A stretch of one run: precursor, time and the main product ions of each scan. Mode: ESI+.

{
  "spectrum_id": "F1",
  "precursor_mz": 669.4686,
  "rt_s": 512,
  "productMz": [159.1172, 223.0852, 226.9485, 236.1361, 265.9624, 361.2369, 401.2242, 413.2577, 543.4133, 654.1639, 666.4722, 666.6576, 667.1065, 669.4688],
  "intensity": [0.02, 0.02, 0.03, 0.01, 0.03, 0.04, 0.03, 0.02, 0.01, 0.02, 0.02, 0.02, 0.03, 1.00]
}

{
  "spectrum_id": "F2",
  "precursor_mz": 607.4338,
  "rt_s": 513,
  "productMz": [100.0217, 129.9915, 132.9933, 153.1274, 158.9751, 195.0628, 226.9519, 271.2182, 287.3261, 470.0022, 585.0699, 604.4630, 605.4544, 607.4343],
  "intensity": [0.09, 0.29, 0.08, 0.08, 0.12, 0.08, 0.19, 0.09, 0.09, 0.09, 0.08, 0.10, 0.17, 1.00]
}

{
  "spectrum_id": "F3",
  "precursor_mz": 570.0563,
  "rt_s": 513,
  "productMz": [130.0049, 158.9637, 159.9630, 173.1670, 226.9491, 289.1626, 315.1538, 322.9979, 369.3575, 417.3421, 436.2607, 542.3431, 560.2094, 570.0570],
  "intensity": [0.06, 0.08, 0.06, 0.06, 0.17, 0.06, 0.15, 0.06, 0.06, 0.07, 0.06, 0.06, 0.07, 1.00]
}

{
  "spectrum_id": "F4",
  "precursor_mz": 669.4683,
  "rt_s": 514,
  "productMz": [226.9531, 265.9511, 401.9347, 415.2617, 417.2367, 429.2780, 469.9200, 498.3598, 535.2534, 599.4218, 599.4705, 667.4816, 667.5612, 669.4672],
  "intensity": [0.02, 0.02, 0.01, 0.01, 0.02, 0.01, 0.01, 0.01, 0.01, 0.01, 0.01, 0.03, 0.01, 1.00]
}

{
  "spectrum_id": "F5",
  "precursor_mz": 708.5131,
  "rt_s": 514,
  "productMz": [327.0742, 383.1372, 439.2021, 495.2672, 496.2677, 497.2708, 551.3251, 552.3300, 607.3922, 608.4028, 609.3888, 663.4451, 669.4713, 705.4838],
  "intensity": [0.36, 0.45, 0.61, 1.00, 0.32, 0.24, 0.72, 0.34, 0.60, 0.31, 0.16, 0.33, 0.15, 0.23]
}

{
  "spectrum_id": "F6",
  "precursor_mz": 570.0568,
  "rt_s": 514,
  "productMz": [153.0855, 158.9658, 193.1180, 214.8469, 226.9524, 275.1700, 362.9334, 400.3945, 412.1896, 417.3384, 565.3885, 567.0330, 567.4104, 570.0591],
  "intensity": [0.05, 0.09, 0.06, 0.05, 0.26, 0.06, 0.05, 0.05, 0.05, 0.08, 0.05, 0.06, 0.09, 1.00]
}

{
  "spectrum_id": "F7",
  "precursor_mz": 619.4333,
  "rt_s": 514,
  "productMz": [158.9817, 209.0815, 226.9537, 275.2773, 307.1898, 311.2774, 357.2862, 363.2171, 380.2357, 433.3314, 617.1299, 617.4344, 617.5845, 619.4328],
  "intensity": [0.12, 0.23, 0.15, 0.11, 0.16, 0.11, 0.12, 0.12, 0.14, 0.14, 0.20, 0.21, 0.17, 1.00]
}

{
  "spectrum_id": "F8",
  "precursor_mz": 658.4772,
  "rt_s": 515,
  "productMz": [167.1236, 399.2084, 401.2306, 402.2321, 403.2339, 495.2651, 503.3616, 551.3252, 590.4556, 655.4449, 655.5095, 655.9522, 656.4538, 658.4716],
  "intensity": [0.10, 0.11, 1.00, 0.23, 0.12, 0.14, 0.11, 0.15, 0.10, 0.22, 0.17, 0.11, 0.17, 0.62]
}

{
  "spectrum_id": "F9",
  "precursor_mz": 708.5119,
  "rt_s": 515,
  "productMz": [327.0772, 383.1415, 384.1443, 439.2024, 440.2001, 495.2662, 496.2715, 551.3290, 552.3309, 607.3927, 608.3980, 609.3877, 663.4543, 664.4684],
  "intensity": [0.21, 0.40, 0.23, 0.49, 0.15, 1.00, 0.27, 0.49, 0.13, 0.48, 0.14, 0.13, 0.22, 0.17]
}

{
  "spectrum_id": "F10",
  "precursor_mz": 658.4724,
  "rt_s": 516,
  "productMz": [375.2580, 399.2096, 401.2285, 402.2349, 403.2378, 412.3589, 495.2675, 551.3246, 607.3818, 654.4377, 654.9357, 655.4586, 655.5148, 658.4767],
  "intensity": [0.06, 0.07, 1.00, 0.26, 0.06, 0.06, 0.13, 0.17, 0.07, 0.07, 0.07, 0.12, 0.12, 0.40]
}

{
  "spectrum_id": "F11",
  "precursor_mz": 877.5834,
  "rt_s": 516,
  "productMz": [226.9511, 265.9591, 401.9409, 430.9167, 843.5948, 844.0869, 844.5960, 845.0989, 845.5729, 874.1088, 874.5933, 875.6182, 875.6429, 877.5713],
  "intensity": [0.17, 0.14, 0.30, 0.13, 0.90, 1.00, 0.37, 0.25, 0.19, 0.16, 0.22, 0.18, 0.21, 0.21]
}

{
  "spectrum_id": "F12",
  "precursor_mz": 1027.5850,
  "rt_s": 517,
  "productMz": [129.9887, 226.9521, 362.2415, 363.1808, 365.1354, 366.1409, 367.1446, 374.1723, 685.4362, 686.4404, 687.4390, 699.4617, 700.4401, 992.2258],
  "intensity": [0.06, 0.10, 0.07, 0.10, 1.00, 0.19, 0.07, 0.05, 0.16, 0.09, 0.08, 0.05, 0.05, 0.05]
}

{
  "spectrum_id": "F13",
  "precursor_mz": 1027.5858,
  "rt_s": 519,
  "productMz": [226.9484, 232.2859, 265.9620, 362.2407, 362.9279, 365.1376, 366.1390, 407.2417, 469.2635, 685.4268, 686.4343, 699.4599, 851.8487, 1025.6893],
  "intensity": [0.11, 0.09, 0.12, 0.12, 0.11, 1.00, 0.41, 0.08, 0.09, 0.13, 0.12, 0.12, 0.08, 0.09]
}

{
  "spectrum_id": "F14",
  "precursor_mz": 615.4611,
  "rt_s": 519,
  "productMz": [125.0613, 217.0815, 289.1343, 289.3000, 317.1652, 319.2090, 331.1487, 331.2124, 359.2200, 360.2234, 361.2311, 446.3422, 527.4368, 613.4803],
  "intensity": [0.25, 0.24, 0.24, 0.24, 0.33, 0.26, 0.25, 0.25, 1.00, 0.33, 0.42, 0.27, 0.27, 0.33]
}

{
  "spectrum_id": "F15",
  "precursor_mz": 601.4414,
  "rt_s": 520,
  "productMz": [125.0991, 177.0445, 265.9535, 281.1499, 299.1772, 312.1960, 315.1602, 317.1720, 318.1759, 319.1790, 334.1623, 343.1859, 345.2045, 601.4423],
  "intensity": [0.04, 0.04, 0.07, 0.04, 0.05, 0.04, 0.04, 1.00, 0.21, 0.14, 0.05, 0.04, 0.10, 0.17]
}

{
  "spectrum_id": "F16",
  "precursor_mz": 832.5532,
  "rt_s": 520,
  "productMz": [176.2280, 208.1375, 226.9455, 371.2499, 379.9783, 425.2690, 547.3189, 631.4383, 764.5673, 765.5598, 766.5620, 790.0050, 800.0745, 830.6109],
  "intensity": [0.10, 0.08, 0.12, 0.08, 0.09, 0.08, 0.08, 0.16, 1.00, 0.50, 0.18, 0.11, 0.08, 0.13]
}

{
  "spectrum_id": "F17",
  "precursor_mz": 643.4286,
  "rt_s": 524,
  "productMz": [145.1049, 233.0763, 234.0744, 265.9608, 289.1342, 345.1981, 359.2251, 385.2381, 389.2396, 411.3639, 613.4136, 641.4512, 641.6043, 643.4296],
  "intensity": [0.07, 0.85, 0.16, 0.07, 0.07, 0.09, 0.10, 0.08, 0.09, 0.19, 0.07, 0.11, 0.07, 1.00]
}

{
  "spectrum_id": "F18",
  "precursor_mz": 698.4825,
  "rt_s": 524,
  "productMz": [158.9664, 187.1404, 226.9509, 251.1398, 267.1099, 362.9262, 415.2100, 417.2648, 561.1486, 683.2470, 695.4837, 695.9898, 696.4734, 698.4825],
  "intensity": [0.06, 0.05, 0.15, 0.06, 0.05, 0.16, 0.05, 0.07, 0.05, 0.06, 0.10, 0.06, 0.11, 1.00]
}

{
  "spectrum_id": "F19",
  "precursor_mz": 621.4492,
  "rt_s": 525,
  "productMz": [109.0998, 125.0725, 131.1077, 136.9499, 183.0988, 195.0899, 211.0896, 307.1870, 340.3571, 411.3584, 433.3559, 434.3561, 619.4531, 621.4500],
  "intensity": [0.06, 0.06, 0.06, 0.06, 0.11, 0.06, 0.14, 0.08, 0.09, 0.06, 0.13, 0.09, 0.14, 1.00]
}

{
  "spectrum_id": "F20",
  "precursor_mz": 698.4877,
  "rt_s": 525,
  "productMz": [226.9485, 333.1638, 362.9143, 417.2284, 418.2278, 430.9134, 445.2644, 653.7753, 695.4905, 695.8611, 696.4897, 696.6507, 696.8597, 698.4866],
  "intensity": [0.29, 0.06, 0.08, 0.07, 0.05, 0.05, 0.06, 0.06, 0.05, 0.05, 0.09, 0.05, 0.08, 1.00]
}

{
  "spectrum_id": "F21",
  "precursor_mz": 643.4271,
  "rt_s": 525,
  "productMz": [143.1358, 233.0759, 234.0778, 299.2635, 333.1609, 357.1950, 385.2359, 389.2249, 575.4371, 615.4401, 641.4413, 641.4628, 641.4743, 643.4329],
  "intensity": [0.12, 1.00, 0.14, 0.12, 0.12, 0.14, 0.16, 0.12, 0.14, 0.12, 0.13, 0.21, 0.18, 0.94]
}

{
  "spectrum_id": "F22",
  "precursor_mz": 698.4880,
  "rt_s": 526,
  "productMz": [226.9520, 294.9418, 411.3777, 415.2098, 419.2502, 430.9274, 445.2630, 630.5446, 677.8276, 696.4860, 696.5328, 696.6576, 696.8423, 698.4857],
  "intensity": [0.07, 0.02, 0.02, 0.03, 0.03, 0.04, 0.03, 0.03, 0.03, 0.04, 0.03, 0.03, 0.04, 1.00]
}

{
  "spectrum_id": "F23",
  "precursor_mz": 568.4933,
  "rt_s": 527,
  "productMz": [156.0988, 158.9633, 170.9313, 213.1100, 226.9513, 231.1028, 241.0652, 256.2423, 265.9742, 291.1873, 372.2435, 383.2807, 533.8317, 551.3249],
  "intensity": [0.35, 1.00, 0.33, 0.35, 0.85, 0.33, 0.36, 0.38, 0.34, 0.32, 0.39, 0.36, 0.44, 0.42]
}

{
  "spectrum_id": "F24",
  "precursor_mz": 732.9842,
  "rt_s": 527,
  "productMz": [226.9524, 362.9221, 430.9126, 475.2996, 662.4985, 698.4893, 698.9854, 699.4783, 699.5975, 699.9920, 700.9957, 712.7980, 729.5287, 729.5433],
  "intensity": [0.45, 0.32, 0.46, 0.21, 0.24, 1.00, 0.92, 0.67, 0.23, 0.28, 0.24, 0.27, 0.27, 0.33]
}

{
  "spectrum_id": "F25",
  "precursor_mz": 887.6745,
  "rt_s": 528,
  "productMz": [129.9876, 226.9518, 265.9562, 407.2695, 601.3729, 613.4330, 629.3998, 630.4072, 631.4139, 643.4135, 883.6508, 883.6956, 885.6537, 887.6746],
  "intensity": [0.15, 0.38, 0.18, 0.11, 0.12, 0.11, 0.16, 0.14, 0.13, 0.14, 0.11, 0.11, 0.18, 1.00]
}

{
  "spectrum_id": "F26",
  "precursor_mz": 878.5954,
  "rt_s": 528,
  "productMz": [265.9595, 362.9193, 401.9333, 431.9169, 498.9052, 843.5870, 844.0871, 844.5966, 845.0974, 845.5920, 875.1047, 875.5958, 875.6655, 878.5847],
  "intensity": [0.21, 0.26, 0.22, 0.20, 0.18, 0.89, 1.00, 0.78, 0.30, 0.23, 0.18, 0.25, 0.27, 0.41]
}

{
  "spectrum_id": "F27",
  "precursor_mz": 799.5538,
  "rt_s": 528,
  "productMz": [226.9516, 252.7525, 265.9648, 362.9336, 385.2405, 430.9157, 485.0817, 493.2615, 565.4996, 715.5214, 777.3578, 796.5618, 797.5732, 799.5485],
  "intensity": [1.00, 0.20, 0.19, 0.26, 0.19, 0.27, 0.19, 0.20, 0.20, 0.22, 0.20, 0.26, 0.38, 0.93]
}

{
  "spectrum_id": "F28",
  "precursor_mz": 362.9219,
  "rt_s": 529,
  "productMz": [158.9619, 159.1165, 162.1785, 168.0446, 226.9505, 228.2606, 229.9943, 242.1279, 246.0577, 265.1411, 290.1696, 338.3882, 361.1994, 361.2572],
  "intensity": [1.00, 0.21, 0.24, 0.18, 0.73, 0.19, 0.24, 0.19, 0.22, 0.26, 0.18, 0.24, 0.20, 0.21]
}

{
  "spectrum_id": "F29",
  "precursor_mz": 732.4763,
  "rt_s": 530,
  "productMz": [158.9585, 192.1457, 226.9514, 362.9249, 461.3538, 665.4842, 698.4869, 698.9878, 699.4861, 699.9890, 700.4955, 712.4586, 729.5206, 730.5106],
  "intensity": [0.13, 0.12, 0.49, 0.26, 0.13, 0.15, 0.99, 1.00, 0.36, 0.23, 0.15, 0.20, 0.23, 0.41]
}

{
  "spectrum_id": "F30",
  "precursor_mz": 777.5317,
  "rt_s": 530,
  "productMz": [158.9635, 265.9646, 268.9719, 337.1018, 342.9279, 554.3579, 589.7029, 698.9731, 735.4874, 761.5171, 773.5593, 774.5883, 775.5596, 777.5331],
  "intensity": [0.36, 0.32, 0.13, 0.13, 0.12, 0.12, 0.13, 0.12, 0.16, 0.14, 0.21, 0.19, 0.28, 1.00]
}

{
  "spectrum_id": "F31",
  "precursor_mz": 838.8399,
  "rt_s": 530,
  "productMz": [158.9615, 197.9691, 226.9532, 265.9649, 294.9352, 362.9298, 430.9111, 498.0247, 498.9048, 566.8809, 599.4094, 634.8837, 835.5629, 836.5721],
  "intensity": [0.23, 0.36, 0.97, 0.29, 0.24, 0.54, 1.00, 0.21, 0.58, 0.40, 0.22, 0.24, 0.26, 0.21]
}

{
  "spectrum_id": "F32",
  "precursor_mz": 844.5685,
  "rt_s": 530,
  "productMz": [214.1674, 226.9520, 265.9579, 389.2002, 498.8948, 540.8965, 605.8967, 775.5605, 836.1479, 840.6071, 840.8972, 841.5856, 842.5605, 842.7925],
  "intensity": [0.37, 1.00, 0.59, 0.56, 0.43, 0.52, 0.37, 0.36, 0.42, 0.35, 0.37, 0.38, 0.47, 0.54]
}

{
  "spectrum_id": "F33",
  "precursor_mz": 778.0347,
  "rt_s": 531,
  "productMz": [158.9660, 221.9724, 226.9541, 265.9607, 402.9242, 756.4936, 756.8355, 774.5333, 775.0149, 775.0588, 775.5447, 775.5989, 776.0220, 778.0352],
  "intensity": [0.15, 0.15, 0.44, 0.15, 0.18, 0.18, 0.20, 0.14, 0.20, 0.18, 0.18, 0.24, 0.16, 1.00]
}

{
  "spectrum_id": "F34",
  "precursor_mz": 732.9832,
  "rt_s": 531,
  "productMz": [158.9629, 226.9525, 301.1414, 361.2434, 419.2402, 445.2587, 473.2872, 474.2851, 698.4888, 698.9876, 699.4952, 699.9867, 712.4681, 729.5311],
  "intensity": [0.14, 0.61, 0.12, 0.15, 0.13, 0.19, 0.12, 0.13, 0.60, 1.00, 0.30, 0.34, 0.11, 0.20]
}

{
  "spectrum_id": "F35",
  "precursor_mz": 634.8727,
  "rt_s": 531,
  "productMz": [149.1377, 158.0901, 158.9647, 197.9808, 226.9510, 294.9489, 309.3433, 362.9284, 402.3816, 430.9125, 481.8213, 570.3755, 631.5652, 632.4868],
  "intensity": [0.08, 0.08, 0.18, 0.11, 1.00, 0.23, 0.08, 0.13, 0.08, 0.13, 0.08, 0.09, 0.15, 0.08]
}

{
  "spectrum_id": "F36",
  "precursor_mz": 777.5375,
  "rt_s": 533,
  "productMz": [100.0474, 202.0530, 202.9840, 265.9649, 351.2145, 645.4493, 648.0594, 698.5281, 756.5040, 773.5542, 774.5843, 775.4769, 775.5500, 777.5389],
  "intensity": [0.18, 0.18, 0.19, 0.20, 0.19, 0.54, 0.20, 0.30, 0.25, 0.19, 0.21, 0.19, 0.42, 1.00]
}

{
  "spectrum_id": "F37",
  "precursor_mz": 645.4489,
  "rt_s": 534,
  "productMz": [133.0987, 135.1136, 180.1650, 233.0755, 234.0761, 333.1641, 375.0656, 386.2274, 388.2478, 390.2350, 518.2007, 557.4923, 574.6317, 645.4523],
  "intensity": [0.15, 0.13, 0.14, 1.00, 0.13, 0.16, 0.12, 0.16, 0.15, 0.19, 0.12, 0.13, 0.16, 0.97]
}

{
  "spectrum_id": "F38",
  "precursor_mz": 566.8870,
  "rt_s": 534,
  "productMz": [107.0248, 158.9642, 162.1413, 167.7955, 197.9728, 226.9540, 267.2118, 282.2738, 294.9354, 299.3333, 362.9272, 563.4301, 564.4051, 566.8885],
  "intensity": [0.09, 0.38, 0.10, 0.11, 0.13, 1.00, 0.10, 0.10, 0.13, 0.11, 0.23, 0.18, 0.10, 0.10]
}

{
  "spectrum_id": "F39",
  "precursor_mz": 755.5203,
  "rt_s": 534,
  "productMz": [158.9650, 218.9261, 226.9483, 265.9645, 266.9876, 356.4374, 362.9232, 365.1453, 377.2314, 475.3583, 690.4883, 712.3930, 712.5091, 755.5307],
  "intensity": [0.29, 0.23, 0.24, 0.30, 0.30, 0.18, 0.24, 0.23, 0.18, 0.17, 0.20, 0.20, 0.19, 1.00]
}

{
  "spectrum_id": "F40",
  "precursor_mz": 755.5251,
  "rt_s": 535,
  "productMz": [158.9684, 197.9811, 226.9548, 245.1208, 362.9321, 411.3600, 501.2791, 689.5320, 702.1203, 712.3960, 722.5250, 752.5668, 753.5367, 755.5218],
  "intensity": [0.15, 0.15, 0.28, 0.13, 0.13, 0.18, 0.21, 0.12, 0.13, 0.13, 0.14, 0.14, 0.19, 1.00]
}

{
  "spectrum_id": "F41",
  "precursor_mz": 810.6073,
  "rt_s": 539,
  "productMz": [129.9873, 132.9862, 158.9649, 226.9514, 261.1549, 265.9602, 342.0128, 362.9265, 430.9383, 529.3154, 554.2147, 672.9863, 789.5248, 810.6058],
  "intensity": [0.12, 0.15, 0.14, 0.32, 0.14, 0.14, 0.11, 0.15, 0.11, 0.14, 0.11, 0.12, 0.18, 1.00]
}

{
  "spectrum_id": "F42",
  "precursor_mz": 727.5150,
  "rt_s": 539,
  "productMz": [262.2615, 546.5255, 619.5026, 661.4481, 685.4304, 702.8312, 709.5826, 723.4762, 723.5532, 724.5206, 724.5795, 725.4852, 725.5300, 727.5071],
  "intensity": [0.08, 0.09, 0.07, 0.07, 0.10, 0.07, 0.08, 0.07, 0.08, 0.09, 0.10, 0.07, 0.11, 1.00]
}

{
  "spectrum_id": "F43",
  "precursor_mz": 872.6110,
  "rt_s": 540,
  "productMz": [226.9495, 265.9638, 362.9323, 430.9119, 469.9302, 537.9044, 566.8752, 810.6124, 843.5895, 869.6571, 870.0863, 870.6221, 870.6787, 872.6041],
  "intensity": [0.75, 0.34, 0.32, 0.39, 0.21, 0.30, 0.29, 0.32, 0.64, 0.30, 0.31, 0.29, 0.35, 1.00]
}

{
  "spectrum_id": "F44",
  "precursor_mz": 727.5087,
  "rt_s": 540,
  "productMz": [226.9517, 227.9514, 362.9265, 417.2218, 659.4692, 685.4321, 706.1262, 706.1644, 706.4904, 723.5837, 724.5557, 724.6055, 725.4857, 727.5090],
  "intensity": [0.06, 0.06, 0.07, 0.06, 0.06, 0.08, 0.06, 0.06, 0.06, 0.08, 0.06, 0.07, 0.06, 1.00]
}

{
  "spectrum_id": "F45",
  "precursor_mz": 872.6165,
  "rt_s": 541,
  "productMz": [226.9529, 265.9621, 362.9246, 469.9222, 498.8919, 566.8883, 835.0348, 835.5980, 836.0640, 843.5762, 869.6641, 870.0833, 870.6705, 872.6064],
  "intensity": [0.57, 0.18, 0.31, 0.15, 0.21, 0.26, 0.16, 0.18, 0.24, 0.17, 0.55, 0.16, 0.44, 1.00]
}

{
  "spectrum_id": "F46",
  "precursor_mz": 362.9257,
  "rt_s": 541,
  "productMz": [90.9786, 93.9710, 142.9672, 148.1028, 158.9613, 177.1297, 184.8983, 226.9502, 307.1791, 318.1982, 319.1920, 361.1903, 361.2514, 361.3641],
  "intensity": [0.23, 0.31, 0.24, 0.18, 0.46, 0.19, 0.38, 1.00, 0.24, 0.20, 0.26, 0.23, 0.35, 0.18]
}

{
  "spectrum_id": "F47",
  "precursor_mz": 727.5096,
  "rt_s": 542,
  "productMz": [226.9512, 266.9637, 362.9233, 365.1237, 659.4862, 685.4213, 686.4432, 700.1509, 707.1211, 707.5311, 724.5742, 724.8187, 725.4766, 727.5070],
  "intensity": [0.04, 0.04, 0.03, 0.03, 0.03, 0.07, 0.04, 0.03, 0.04, 0.04, 0.06, 0.04, 0.03, 1.00]
}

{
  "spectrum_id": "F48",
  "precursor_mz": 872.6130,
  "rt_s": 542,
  "productMz": [226.9523, 265.9640, 362.9270, 401.9363, 430.9118, 468.3048, 469.9275, 566.8900, 613.4156, 673.8832, 835.5784, 869.6569, 870.6409, 872.6077],
  "intensity": [0.44, 0.18, 0.13, 0.10, 0.19, 0.09, 0.21, 0.11, 0.08, 0.14, 0.08, 0.17, 0.09, 1.00]
}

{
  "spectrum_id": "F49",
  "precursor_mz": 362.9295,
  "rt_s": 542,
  "productMz": [90.9748, 101.0963, 120.0888, 136.0117, 158.9652, 160.9634, 180.2289, 198.0426, 226.9462, 251.1627, 333.2081, 334.3779, 360.2916, 361.2707],
  "intensity": [0.29, 0.30, 0.31, 0.33, 1.00, 0.43, 0.38, 0.31, 0.54, 0.39, 0.32, 0.39, 0.32, 0.44]
}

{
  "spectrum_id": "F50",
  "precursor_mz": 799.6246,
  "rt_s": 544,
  "productMz": [226.9525, 233.1168, 265.9570, 324.1480, 383.1125, 489.2993, 513.3181, 515.3772, 621.8387, 742.2328, 775.1971, 783.2121, 797.5663, 799.6219],
  "intensity": [0.21, 0.08, 0.13, 0.08, 0.08, 0.11, 0.10, 0.11, 0.08, 0.08, 0.09, 0.09, 0.13, 1.00]
}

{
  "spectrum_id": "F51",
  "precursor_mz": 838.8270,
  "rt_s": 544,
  "productMz": [226.9496, 265.9600, 294.9371, 362.9302, 401.9275, 430.9147, 498.8934, 537.9179, 566.8883, 634.8600, 702.8621, 834.7332, 835.5793, 836.5593],
  "intensity": [1.00, 0.50, 0.36, 0.72, 0.18, 0.67, 0.27, 0.32, 0.28, 0.20, 0.22, 0.18, 0.34, 0.37]
}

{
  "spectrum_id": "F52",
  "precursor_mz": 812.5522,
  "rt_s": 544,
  "productMz": [158.9664, 226.9483, 226.9869, 243.8637, 265.9607, 333.9804, 362.9237, 401.9323, 430.9118, 471.3372, 728.4816, 741.7994, 810.5938, 812.5464],
  "intensity": [0.17, 0.31, 0.17, 0.20, 0.50, 0.16, 0.22, 0.31, 0.33, 0.17, 0.17, 0.17, 0.78, 1.00]
}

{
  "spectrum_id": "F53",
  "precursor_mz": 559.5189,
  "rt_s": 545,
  "productMz": [158.9659, 184.8889, 217.0847, 219.0550, 233.1173, 249.1495, 291.1567, 292.1920, 355.1201, 390.2766, 450.4312, 511.9398, 557.8994, 559.5165],
  "intensity": [0.11, 0.10, 0.10, 0.10, 0.11, 0.13, 0.14, 0.10, 0.14, 0.11, 0.10, 0.10, 0.10, 1.00]
}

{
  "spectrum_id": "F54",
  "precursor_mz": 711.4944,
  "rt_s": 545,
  "productMz": [223.8694, 226.9537, 304.9767, 347.1969, 362.9335, 366.1440, 551.3482, 647.5472, 652.7999, 708.5684, 709.4894, 709.5921, 709.9861, 711.4993],
  "intensity": [0.11, 0.20, 0.12, 0.11, 0.11, 0.14, 0.11, 0.11, 0.11, 0.12, 0.25, 0.14, 0.18, 1.00]
}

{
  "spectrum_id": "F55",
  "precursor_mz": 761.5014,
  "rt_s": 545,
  "productMz": [219.2198, 226.9526, 365.1313, 430.9187, 727.5032, 728.0091, 728.5082, 728.9887, 737.1455, 757.5620, 758.5486, 758.5728, 759.2324, 759.5514],
  "intensity": [0.10, 0.18, 0.12, 0.09, 1.00, 0.43, 0.31, 0.19, 0.12, 0.10, 0.17, 0.19, 0.10, 0.27]
}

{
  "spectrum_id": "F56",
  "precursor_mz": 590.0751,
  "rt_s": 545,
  "productMz": [184.9764, 270.9852, 305.1851, 309.1719, 321.0238, 333.1986, 489.2916, 521.4379, 560.0008, 571.4363, 587.3969, 587.5425, 588.5511, 590.0760],
  "intensity": [0.17, 0.17, 0.22, 0.17, 0.18, 0.29, 0.16, 0.17, 0.15, 0.16, 0.24, 0.26, 0.47, 1.00]
}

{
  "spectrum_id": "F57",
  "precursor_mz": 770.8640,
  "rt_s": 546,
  "productMz": [188.9759, 226.9533, 227.9528, 265.9630, 294.9357, 362.9270, 430.9089, 431.9239, 487.2929, 498.9016, 605.8870, 631.5516, 767.5557, 768.5490],
  "intensity": [0.17, 1.00, 0.20, 0.26, 0.15, 0.36, 0.39, 0.17, 0.21, 0.18, 0.16, 0.19, 0.23, 0.21]
}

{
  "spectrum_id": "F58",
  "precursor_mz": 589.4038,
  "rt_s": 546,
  "productMz": [184.8940, 227.0407, 265.9654, 331.2190, 350.9478, 503.6563, 513.3818, 532.4334, 570.0602, 585.4594, 586.4172, 587.4435, 587.5494, 589.4056],
  "intensity": [0.09, 0.07, 0.06, 0.13, 0.07, 0.06, 0.06, 0.06, 0.06, 0.06, 0.07, 0.09, 0.13, 1.00]
}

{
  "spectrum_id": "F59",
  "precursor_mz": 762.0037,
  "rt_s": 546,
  "productMz": [226.9567, 352.9042, 422.8836, 589.5368, 717.8192, 727.5087, 728.0073, 728.3525, 728.5163, 729.0233, 758.5409, 758.5809, 759.5556, 760.4919],
  "intensity": [0.18, 0.08, 0.11, 0.11, 0.08, 1.00, 0.51, 0.11, 0.33, 0.09, 0.08, 0.17, 0.18, 0.09]
}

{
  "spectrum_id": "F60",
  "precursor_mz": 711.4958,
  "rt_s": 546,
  "productMz": [173.1539, 197.9709, 226.9506, 255.0603, 265.9624, 298.9753, 362.9236, 403.2425, 457.2863, 508.9396, 607.3983, 641.4811, 645.5265, 711.5007],
  "intensity": [0.13, 0.23, 0.18, 0.16, 0.26, 0.14, 0.17, 0.14, 0.15, 0.23, 0.14, 0.21, 0.18, 1.00]
}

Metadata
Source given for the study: Homo sapiens
MS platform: maXis
Study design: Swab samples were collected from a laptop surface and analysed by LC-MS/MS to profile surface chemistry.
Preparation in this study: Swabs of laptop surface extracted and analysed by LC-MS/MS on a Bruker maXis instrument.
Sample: material: laptop surface swab; setting: laptop surface
Project: laptop v3
